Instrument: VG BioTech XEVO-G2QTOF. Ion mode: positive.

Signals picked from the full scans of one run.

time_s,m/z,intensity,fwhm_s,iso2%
224,137.989,3.4e2,1,-
224,159.965,4.9e2,1,-
224,113.965,6.0e2,8,-
225,325.054,3.4e2,1,-
225,96.964,3.8e2,1,-
225,90.506,3.9e2,1,-
225,340.159,4.8e2,1,-
225,325.062,3.3e2,1,-
226,345.115,5.7e2,2,-
226,325.057,3.2e2,1,-
226,417.070,5.0e2,1,-
226,109.029,4.2e2,2,-
226,377.053,3.8e2,2,-
226,340.163,5.4e2,1,-
227,199.988,4.6e2,2,-
227,90.509,3.2e2,1,-
227,96.962,4.5e2,7,-
227,231.053,4.3e2,1,-
227,184.987,4.2e2,1,-
228,98.514,4.1e2,0,-
228,159.963,3.8e2,1,-
228,235.180,4.0e2,3,-
229,130.008,3.3e2,1,-
230,520.339,4.0e2,1,-
230,89.507,6.3e2,6,-
230,219.103,4.4e2,1,-
231,111.986,3.2e2,0,-
231,199.988,5.6e2,7,-
231,137.989,3.3e2,2,-
231,171.150,4.0e2,3,-
231,116.069,3.9e2,1,-
232,169.976,6.6e2,1,-
232,130.009,3.9e2,1,-
232,159.967,3.3e2,1,-
232,159.960,4.0e2,1,-
232,171.994,6.8e2,7,-
233,158.004,6.0e2,3,-
233,90.506,3.8e2,1,-
233,130.008,3.3e2,1,-
233,184.986,4.0e2,2,-
